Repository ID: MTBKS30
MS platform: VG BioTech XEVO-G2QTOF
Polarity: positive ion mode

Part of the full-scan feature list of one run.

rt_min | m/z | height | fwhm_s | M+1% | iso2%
4.76 | 605.246 | 1.9e2 | 9 | - | -
4.76 | 877.976 | 1.7e2 | 4 | - | -
4.76 | 251.133 | 1.6e2 | 12 | - | -
4.78 | 1006.904 | 3.6e2 | 5 | - | -
4.78 | 570.246 | 2.9e2 | 7 | - | -
4.78 | 607.276 | 2.3e2 | 4 | - | -
4.78 | 605.271 | 1.3e2 | 8 | - | -
4.80 | 433.109 | 4.6e2 | 9 | - | -
4.80 | 604.251 | 3.7e2 | 10 | - | -
4.80 | 576.255 | 2.6e2 | 6 | - | -
4.80 | 1002.316 | 2.3e2 | 5 | - | -
4.80 | 142.123 | 1.4e2 | 13 | - | -
4.84 | 576.280 | 1.8e2 | 9 | - | -
4.86 | 224.168 | 2.0e2 | 13 | - | -
4.86 | 749.293 | 1.9e2 | 7 | - | -
4.86 | 677.228 | 1.6e2 | 12 | - | -
4.86 | 819.276 | 1.4e2 | 9 | - | -
4.86 | 130.050 | 1.2e2 | 15 | - | -
4.87 | 210.158 | 1.9e2 | 11 | - | -
4.91 | 449.114 | 2.9e2 | 23 | - | -
4.91 | 341.267 | 2.4e2 | 8 | - | -
4.94 | 321.244 | 4.7e2 | 14 | - | -
4.94 | 305.249 | 3.0e2 | 12 | - | -
4.94 | 173.134 | 1.6e2 | 16 | - | -
4.94 | 619.263 | 1.2e2 | 14 | - | -
4.98 | 163.039 | 3.9e2 | 16 | - | -
4.98 | 630.243 | 2.1e2 | 10 | - | -
4.98 | 499.215 | 2.1e2 | 12 | - | -
4.98 | 417.153 | 1.8e2 | 10 | - | -
4.98 | 568.208 | 1.7e2 | 14 | - | -
4.98 | 678.269 | 1.5e2 | 12 | - | -
4.98 | 195.139 | 1.1e2 | 15 | - | -
5.01 | 175.146 | 3.4e2 | 14 | - | -
5.01 | 355.098 | 1.5e2 | 21 | - | -
5.03 | 175.151 | 4.1e2 | 7 | - | -
5.03 | 586.239 | 3.8e2 | 12 | - | -
5.03 | 201.165 | 3.5e2 | 7 | - | -
5.03 | 479.202 | 1.7e2 | 11 | - | -
5.03 | 171.148 | 1.6e2 | 12 | - | -
5.03 | 453.264 | 1.4e2 | 10 | - | -
5.06 | 604.263 | 2.8e2 | 9 | - | -
5.06 | 579.185 | 1.8e2 | 11 | - | -
5.06 | 549.215 | 1.3e2 | 7 | - | -
5.06 | 628.262 | 1.2e2 | 14 | - | -
5.10 | 512.186 | 4.6e2 | 6 | - | -
5.10 | 1231.300 | 2.7e2 | 9 | - | -
5.10 | 147.117 | 1.5e2 | 36 | - | -
5.13 | 1259.400 | 1.8e2 | 5 | - | -
5.15 | 581.191 | 2.7e2 | 13 | - | -
5.15 | 483.241 | 2.3e2 | 12 | - | -
5.18 | 663.096 | 1.9e2 | 13 | - | -
5.18 | 225.151 | 1.4e2 | 8 | - | -
5.22 | 1157.385 | 2.1e2 | 11 | - | -
5.22 | 514.208 | 1.7e2 | 14 | - | -
5.22 | 1118.313 | 1.5e2 | 7 | - | -
5.24 | 577.306 | 1.5e2 | 15 | - | -
5.27 | 583.216 | 4.4e2 | 11 | - | -
5.27 | 1140.399 | 2.5e2 | 15 | - | -
5.27 | 190.956 | 1.8e2 | 18 | - | -
5.27 | 177.058 | 1.5e2 | 10 | - | -
5.27 | 612.254 | 1.3e2 | 17 | - | -
5.29 | 662.241 | 4.6e2 | 8 | - | -
5.29 | 1165.379 | 3.7e2 | 9 | - | -
5.29 | 555.226 | 1.7e2 | 15 | - | -
5.29 | 675.382 | 1.4e2 | 21 | - | -
5.31 | 554.230 | 3.5e2 | 15 | - | -
5.31 | 580.187 | 2.6e2 | 14 | - | -
5.31 | 552.225 | 2.6e2 | 14 | - | -
5.31 | 485.206 | 2.3e2 | 11 | - | -
5.31 | 559.234 | 2.2e2 | 7 | - | -
5.31 | 499.226 | 2.2e2 | 11 | - | -
5.31 | 467.204 | 2.1e2 | 12 | - | -
5.31 | 211.167 | 1.6e2 | 13 | - | -
5.31 | 467.232 | 1.6e2 | 11 | - | -
5.31 | 395.333 | 1.5e2 | 11 | - | -
5.31 | 207.063 | 1.4e2 | 26 | - | -
5.31 | 517.190 | 1.1e2 | 19 | - | -
5.31 | 431.226 | 1.1e2 | 10 | - | -
5.35 | 125.058 | 3.5e2 | 7 | - | -
5.35 | 606.246 | 2.0e2 | 7 | - | -
5.35 | 269.226 | 2.0e2 | 15 | - | -
5.35 | 393.318 | 1.8e2 | 6 | - | -
5.38 | 175.149 | 3.9e2 | 7 | - | -
5.38 | 569.229 | 3.6e2 | 13 | - | -
5.38 | 499.187 | 3.4e2 | 10 | - | -
5.38 | 465.226 | 2.9e2 | 10 | - | -
5.38 | 183.139 | 1.7e2 | 33 | - | -
5.38 | 155.107 | 1.7e2 | 18 | - | -
5.38 | 305.245 | 1.6e2 | 18 | - | -
5.38 | 514.228 | 1.3e2 | 18 | - | -
5.38 | 467.246 | 1.3e2 | 19 | - | -
5.41 | 209.152 | 3.5e2 | 18 | - | -
5.41 | 1134.324 | 3.5e2 | 12 | 83 | -
5.41 | 149.131 | 1.3e2 | 15 | - | -
5.43 | 1073.378 | 3.6e2 | 11 | - | -
5.43 | 569.209 | 3.2e2 | 13 | - | -
5.43 | 1133.329 | 3.1e2 | 11 | - | -
5.43 | 137.135 | 1.5e2 | 19 | - | -
5.43 | 1037.378 | 1.4e2 | 12 | - | -
5.43 | 177.053 | 1.2e2 | 9 | - | -
5.48 | 499.234 | 3.1e2 | 8 | - | -
5.48 | 481.218 | 2.3e2 | 12 | - | -
5.48 | 449.236 | 1.6e2 | 23 | - | -
5.48 | 761.116 | 1.5e2 | 15 | - | -
5.51 | 634.307 | 4.6e2 | 7 | - | -
5.51 | 761.132 | 2.1e2 | 14 | - | -
5.51 | 337.277 | 1.1e2 | 12 | - | -
5.53 | 763.134 | 3.5e2 | 16 | 56 | -
5.53 | 622.201 | 3.4e2 | 11 | - | -
5.53 | 563.193 | 2.3e2 | 11 | - | -
5.53 | 644.250 | 1.9e2 | 8 | - | -
5.53 | 628.186 | 1.5e2 | 11 | - | -
5.53 | 737.114 | 1.3e2 | 12 | - | -
5.56 | 163.040 | 4.1e2 | 14 | - | -
5.56 | 630.273 | 3.6e2 | 8 | - | -
5.56 | 531.217 | 2.8e2 | 11 | - | -
5.56 | 482.228 | 2.7e2 | 11 | - | -
5.56 | 673.234 | 2.2e2 | 9 | - | -
5.56 | 233.189 | 1.5e2 | 13 | - | -
5.56 | 191.142 | 1.5e2 | 11 | - | -
5.56 | 183.141 | 1.1e2 | 12 | - | -
5.60 | 580.194 | 2.7e2 | 6 | - | -
5.60 | 449.121 | 1.8e2 | 10 | - | -
5.60 | 524.252 | 1.2e2 | 9 | - | -
5.61 | 625.258 | 3.8e2 | 10 | - | -
5.61 | 632.288 | 2.2e2 | 16 | - | -
5.63 | 181.122 | 2.4e2 | 11 | - | -
5.64 | 677.236 | 3.7e2 | 4 | - | -
5.64 | 153.127 | 1.7e2 | 8 | - | -
5.64 | 355.096 | 1.6e2 | 23 | - | -
5.64 | 171.992 | 1.2e2 | 7 | - | -
5.65 | 1290.849 | 3.2e2 | 6 | - | -
5.65 | 968.122 | 3.0e2 | 3 | - | -
5.65 | 967.383 | 2.3e2 | 3 | - | -
5.65 | 661.397 | 2.0e2 | 4 | - | -
5.65 | 541.216 | 1.6e2 | 3 | - | -
5.66 | 110.019 | 3.6e2 | 5 | - | -
5.66 | 188.200 | 2.0e2 | 3 | - | -
5.66 | 1305.498 | 1.3e2 | 8 | - | -
5.68 | 646.269 | 4.1e2 | 7 | 49 | -
5.68 | 112.016 | 2.0e2 | 11 | - | -
5.69 | 303.583 | 1.7e2 | 6 | - | -
5.69 | 130.051 | 1.5e2 | 21 | - | -
5.69 | 551.217 | 1.2e2 | 8 | - | -
5.69 | 643.251 | 1.1e2 | 11 | - | -
5.73 | 447.178 | 3.2e2 | 8 | - | -
5.73 | 572.242 | 3.2e2 | 5 | - | -
5.73 | 465.200 | 2.2e2 | 14 | - | -
5.73 | 572.263 | 1.9e2 | 6 | - | -
5.73 | 481.200 | 1.5e2 | 11 | - | -
5.73 | 661.381 | 1.4e2 | 12 | - | -
5.74 | 111.020 | 4.2e2 | 13 | - | -
5.74 | 142.122 | 2.2e2 | 7 | - | -
5.74 | 139.110 | 1.7e2 | 10 | - | -
5.74 | 186.954 | 1.4e2 | 6 | - | -
5.74 | 545.190 | 1.3e2 | 13 | - | -
5.74 | 311.231 | 1.1e2 | 9 | - | -
5.76 | 577.208 | 3.1e2 | 4 | - | -
5.76 | 909.447 | 2.9e2 | 4 | - | -
5.76 | 231.052 | 2.4e2 | 7 | - | -
5.78 | 643.386 | 3.9e2 | 7 | - | -
5.78 | 130.967 | 2.0e2 | 11 | - | -
5.78 | 433.236 | 1.3e2 | 11 | - | -
5.80 | 541.224 | 4.4e2 | 10 | - | -
5.80 | 475.173 | 3.6e2 | 6 | - | -
5.80 | 638.195 | 2.5e2 | 9 | - | -
5.80 | 575.266 | 2.3e2 | 8 | - | -
5.80 | 466.207 | 1.4e2 | 9 | - | -
5.82 | 459.166 | 4.0e2 | 8 | - | -
5.82 | 614.289 | 1.4e2 | 9 | - | -
5.87 | 612.259 | 4.5e2 | 7 | - | -
5.87 | 1219.326 | 3.6e2 | 8 | - | -
5.87 | 1022.390 | 3.3e2 | 8 | - | -
5.87 | 747.140 | 3.2e2 | 12 | - | -
5.87 | 1041.409 | 1.8e2 | 7 | - | -
5.89 | 591.154 | 3.6e2 | 10 | - | -
5.89 | 552.221 | 2.3e2 | 14 | - | -
5.89 | 614.272 | 1.9e2 | 6 | - | -
5.89 | 467.237 | 1.5e2 | 12 | - | -
5.89 | 652.211 | 1.1e2 | 7 | - | -
5.91 | 643.398 | 3.0e2 | 7 | - | -
5.91 | 632.268 | 1.9e2 | 7 | - | -
5.91 | 745.138 | 1.3e2 | 12 | 75 | -
5.91 | 164.041 | 1.2e2 | 21 | - | -
5.93 | 661.395 | 3.5e2 | 9 | - | -
5.93 | 891.424 | 2.2e2 | 15 | - | -
5.93 | 644.243 | 2.1e2 | 11 | - | -
5.93 | 608.252 | 1.2e2 | 14 | - | -
5.97 | 644.388 | 3.3e2 | 7 | - | -
5.97 | 625.377 | 3.1e2 | 7 | - | -
5.97 | 537.222 | 2.8e2 | 7 | - | -
5.98 | 537.213 | 2.2e2 | 7 | - | -
5.98 | 634.300 | 1.6e2 | 8 | - | -
5.98 | 566.222 | 1.2e2 | 14 | - | -
5.99 | 643.377 | 4.6e2 | 10 | - | -
5.99 | 287.233 | 1.5e2 | 6 | - | -
5.99 | 441.299 | 1.2e2 | 6 | - | -
6.02 | 303.568 | 3.9e2 | 3 | - | -
6.02 | 648.212 | 2.6e2 | 7 | - | -
6.02 | 947.518 | 1.8e2 | 4 | - | -
6.02 | 1083.047 | 1.6e2 | 7 | - | -
6.02 | 911.455 | 1.5e2 | 5 | - | -
6.02 | 149.931 | 1.1e2 | 25 | - | -
6.02 | 239.163 | 1.1e2 | 8 | - | -
6.02 | 186.958 | 1.1e2 | 8 | - | -
6.03 | 570.236 | 2.7e2 | 5 | - | -
6.03 | 231.053 | 2.3e2 | 5 | - | -
6.03 | 663.398 | 2.0e2 | 8 | - | -
6.03 | 598.239 | 1.7e2 | 3 | - | -
6.03 | 674.247 | 1.4e2 | 7 | - | -
6.05 | 1071.393 | 3.2e2 | 4 | - | -
6.05 | 523.216 | 3.1e2 | 5 | - | -
6.05 | 567.155 | 2.6e2 | 5 | - | -
6.05 | 190.956 | 1.2e2 | 8 | - | -
6.05 | 155.069 | 1.1e2 | 5 | - | -
6.06 | 503.212 | 4.2e2 | 8 | - | -
6.06 | 1082.457 | 3.2e2 | 4 | - | -
6.06 | 523.204 | 2.9e2 | 5 | - | -
6.06 | 151.111 | 2.8e2 | 5 | - | -
6.06 | 1082.305 | 2.0e2 | 6 | 52 | -
6.06 | 397.336 | 1.6e2 | 10 | - | -
6.06 | 224.161 | 1.4e2 | 8 | - | -
6.06 | 1262.696 | 1.1e2 | 7 | - | -
6.07 | 579.230 | 3.0e2 | 6 | - | -
6.07 | 1082.892 | 2.6e2 | 11 | - | -
6.07 | 449.113 | 2.5e2 | 16 | - | -
6.07 | 529.215 | 2.3e2 | 4 | - | -
6.07 | 606.237 | 2.2e2 | 7 | - | -
6.07 | 484.210 | 1.9e2 | 8 | - | -
6.11 | 441.298 | 4.7e2 | 4 | - | -
6.11 | 495.204 | 1.9e2 | 7 | - | -
6.11 | 603.352 | 1.5e2 | 5 | - | -
6.11 | 581.232 | 1.1e2 | 8 | - | -
6.11 | 355.089 | 1.1e2 | 7 | - | -
6.11 | 1083.189 | 1.9e2 | 6 | - | -
6.11 | 602.286 | 1.7e2 | 3 | - | -
6.11 | 575.240 | 1.3e2 | 5 | - | -
6.12 | 547.203 | 2.6e2 | 5 | - | -
6.12 | 441.315 | 1.4e2 | 5 | - | -
6.12 | 423.293 | 1.2e2 | 3 | - | -
6.13 | 497.235 | 4.4e2 | 3 | 27 | -
6.13 | 538.208 | 4.4e2 | 5 | - | -
6.13 | 640.221 | 2.3e2 | 4 | - | -
6.13 | 525.234 | 2.0e2 | 4 | - | -
6.13 | 130.967 | 1.9e2 | 7 | - | -
6.13 | 650.295 | 1.6e2 | 3 | - | -
6.13 | 491.179 | 1.4e2 | 3 | - | -
6.13 | 574.238 | 2.6e2 | 3 | - | -
6.13 | 593.205 | 2.0e2 | 6 | - | -
6.13 | 541.216 | 1.6e2 | 5 | - | -
6.13 | 142.125 | 1.4e2 | 3 | - | -
6.13 | 556.228 | 1.3e2 | 2 | - | -
6.13 | 158.005 | 1.2e2 | 2 | - | -
6.13 | 348.097 | 1.2e2 | 3 | - | -
6.13 | 511.192 | 1.2e2 | 2 | - | -
6.13 | 646.286 | 1.1e2 | 4 | - | -
6.14 | 557.216 | 4.3e2 | 3 | - | -
6.14 | 650.303 | 1.7e2 | 4 | - | -
6.14 | 574.266 | 1.7e2 | 8 | - | -
6.14 | 513.216 | 1.2e2 | 2 | - | -
6.15 | 453.259 | 2.8e2 | 4 | - | -
6.15 | 1082.318 | 2.2e2 | 4 | - | -
6.15 | 355.101 | 1.4e2 | 1 | - | -
6.15 | 595.171 | 2.4e2 | 3 | - | -
6.15 | 1082.873 | 2.0e2 | 3 | - | -
6.15 | 547.191 | 1.3e2 | 3 | - | -
6.15 | 1083.609 | 1.1e2 | 3 | - | -
6.16 | 154.990 | 2.0e2 | 2 | - | -
6.16 | 449.098 | 2.9e2 | 3 | - | -
6.16 | 491.174 | 1.9e2 | 1 | - | -
6.16 | 453.273 | 1.5e2 | 2 | - | -
6.16 | 89.505 | 1.2e2 | 2 | - | -
6.17 | 1082.744 | 4.7e2 | 1 | - | -
6.17 | 497.204 | 3.1e2 | 3 | - | -
6.17 | 529.205 | 2.0e2 | 2 | - | -
6.17 | 149.927 | 1.9e2 | 2 | - | -
6.17 | 561.287 | 1.9e2 | 3 | - | -
6.17 | 483.210 | 1.6e2 | 2 | - | -
6.17 | 617.307 | 1.4e2 | 2 | - | -
6.17 | 459.307 | 4.7e2 | 4 | - | -
6.17 | 553.183 | 4.3e2 | 3 | 30 | -
6.17 | 188.956 | 1.3e2 | 4 | - | -
6.17 | 521.210 | 1.1e2 | 2 | - | -
6.17 | 405.275 | 2.8e2 | 4 | - | -
6.17 | 688.273 | 2.1e2 | 1 | - | -
6.17 | 186.956 | 2.1e2 | 9 | - | -
6.17 | 585.182 | 1.9e2 | 3 | - | -
6.17 | 636.328 | 1.5e2 | 1 | - | -
6.17 | 563.182 | 1.1e2 | 2 | - | -
6.18 | 515.235 | 4.6e2 | 2 | 50 | 19
6.18 | 624.208 | 4.4e2 | 2 | - | -
6.18 | 112.017 | 4.3e2 | 1 | - | -
6.18 | 158.958 | 4.2e2 | 3 | - | -
6.18 | 110.022 | 3.3e2 | 2 | - | -
6.18 | 1082.620 | 2.2e2 | 2 | - | -
6.18 | 947.653 | 1.8e2 | 2 | - | -
6.18 | 554.182 | 1.7e2 | 4 | - | -
6.18 | 169.975 | 1.6e2 | 3 | - | -
6.18 | 663.299 | 1.5e2 | 1 | - | -
6.18 | 483.198 | 1.4e2 | 4 | - | -
6.18 | 467.244 | 1.4e2 | 3 | - | -
6.18 | 169.122 | 1.4e2 | 2 | - | -
6.18 | 688.247 | 3.0e2 | 2 | 47 | -
6.18 | 460.315 | 2.2e2 | 2 | - | -
6.18 | 545.205 | 1.4e2 | 3 | - | -
6.18 | 400.357 | 1.3e2 | 2 | - | -
6.18 | 1262.716 | 1.1e2 | 2 | - | -
6.19 | 423.285 | 4.6e2 | 3 | - | -
6.19 | 688.267 | 3.5e2 | 3 | - | -
6.19 | 226.180 | 3.2e2 | 4 | - | -
6.19 | 617.299 | 2.3e2 | 5 | - | -
6.19 | 171.142 | 1.3e2 | 11 | - | -
6.19 | 102.033 | 1.2e2 | 3 | - | -
6.19 | 689.331 | 1.2e2 | 2 | - | -
6.19 | 553.190 | 4.3e2 | 4 | - | -
6.19 | 532.267 | 2.7e2 | 3 | - | -
6.19 | 1083.042 | 2.4e2 | 3 | - | -
6.19 | 153.127 | 2.2e2 | 3 | - | -
6.19 | 1082.889 | 1.8e2 | 2 | - | -
6.19 | 629.259 | 1.7e2 | 5 | - | -
6.20 | 635.306 | 3.1e2 | 4 | - | -
6.20 | 465.224 | 1.7e2 | 5 | - | -
6.20 | 621.368 | 1.5e2 | 2 | - | -
6.20 | 479.211 | 1.4e2 | 3 | - | -
6.20 | 454.254 | 1.3e2 | 2 | - | -
6.20 | 528.194 | 1.2e2 | 5 | - | -
6.20 | 423.296 | 3.5e2 | 2 | - | -
6.20 | 405.281 | 2.5e2 | 4 | - | -
6.20 | 1263.212 | 1.6e2 | 2 | - | -
6.20 | 503.211 | 1.4e2 | 3 | - | -
6.20 | 572.247 | 1.2e2 | 2 | - | -
6.21 | 628.256 | 4.0e2 | 2 | - | -
6.21 | 559.219 | 2.9e2 | 3 | 55 | -
6.21 | 688.236 | 1.6e2 | 4 | - | -
6.21 | 1083.176 | 1.4e2 | 3 | - | -
6.21 | 567.159 | 3.2e2 | 5 | - | -
6.21 | 690.361 | 2.9e2 | 3 | - | -
6.21 | 690.213 | 1.9e2 | 2 | - | -
6.21 | 147.931 | 1.5e2 | 4 | - | -
6.21 | 620.327 | 1.4e2 | 4 | - | -
6.22 | 449.110 | 2.9e2 | 4 | - | -
6.22 | 616.318 | 1.5e2 | 6 | - | -
6.22 | 327.233 | 1.4e2 | 4 | - | -
6.23 | 453.266 | 3.4e2 | 6 | - | -
6.23 | 483.211 | 2.0e2 | 2 | - | -
6.23 | 672.329 | 1.2e2 | 2 | - | -
6.23 | 616.293 | 3.3e2 | 6 | - | -
6.23 | 169.124 | 2.1e2 | 3 | - | -
6.23 | 527.189 | 1.8e2 | 5 | - | -
6.23 | 1083.014 | 1.7e2 | 3 | - | -
6.23 | 1262.692 | 1.3e2 | 4 | - | -
6.23 | 524.202 | 1.1e2 | 5 | - | -
6.23 | 721.334 | 1.1e2 | 3 | - | -
6.26 | 634.313 | 4.0e2 | 3 | - | -
6.26 | 110.019 | 3.4e2 | 4 | - | -
6.26 | 1082.595 | 2.8e2 | 3 | - | -
6.26 | 158.967 | 2.6e2 | 6 | - | -
6.26 | 523.195 | 2.0e2 | 4 | - | -
6.26 | 658.274 | 2.0e2 | 5 | - | -
6.27 | 602.284 | 3.9e2 | 4 | 26 | -
6.27 | 142.125 | 3.1e2 | 3 | - | -
6.27 | 130.051 | 1.2e2 | 7 | - | -
6.28 | 646.270 | 2.0e2 | 2 | - | -
6.28 | 689.326 | 1.7e2 | 5 | - | -
6.28 | 648.195 | 1.6e2 | 5 | - | -
6.28 | 616.280 | 1.5e2 | 6 | - | -
6.28 | 1082.881 | 1.4e2 | 2 | - | -
6.29 | 1082.613 | 2.2e2 | 3 | - | -
6.29 | 646.284 | 1.7e2 | 4 | - | -
6.29 | 184.985 | 2.6e2 | 6 | - | -
6.29 | 600.297 | 2.0e2 | 4 | - | -
6.29 | 1082.305 | 1.9e2 | 4 | 86 | -
6.30 | 634.325 | 2.7e2 | 3 | - | -
6.30 | 724.394 | 2.7e2 | 2 | - | -
6.30 | 603.188 | 1.3e2 | 4 | - | -
6.31 | 689.357 | 3.3e2 | 4 | - | -
6.31 | 565.211 | 3.1e2 | 6 | 47 | -
6.31 | 405.277 | 2.7e2 | 3 | - | -
6.31 | 851.406 | 2.0e2 | 5 | - | -
6.31 | 570.217 | 1.9e2 | 3 | - | -
6.31 | 424.301 | 1.6e2 | 4 | - | -
6.32 | 459.307 | 2.9e2 | 10 | - | -
6.32 | 90.507 | 1.5e2 | 4 | - | -
6.32 | 558.228 | 1.4e2 | 4 | - | -
6.33 | 537.199 | 1.8e2 | 4 | - | -
6.33 | 690.351 | 1.4e2 | 8 | - | -
6.33 | 463.202 | 1.3e2 | 3 | - | -
6.34 | 303.565 | 3.6e2 | 4 | - | -
6.34 | 566.141 | 2.7e2 | 4 | - | -
6.34 | 1017.371 | 2.7e2 | 2 | - | -
6.34 | 142.122 | 2.6e2 | 11 | - | -
6.34 | 549.170 | 2.1e2 | 4 | - | -
6.34 | 135.117 | 1.3e2 | 6 | - | -
6.35 | 635.308 | 2.8e2 | 4 | - | -
6.35 | 1092.343 | 2.6e2 | 3 | - | -
6.35 | 1075.373 | 1.4e2 | 4 | - | -
6.36 | 393.350 | 3.2e2 | 3 | - | -
6.36 | 603.179 | 1.8e2 | 5 | - | -
6.36 | 1072.435 | 1.3e2 | 3 | - | -
6.36 | 1082.600 | 1.2e2 | 3 | - | -
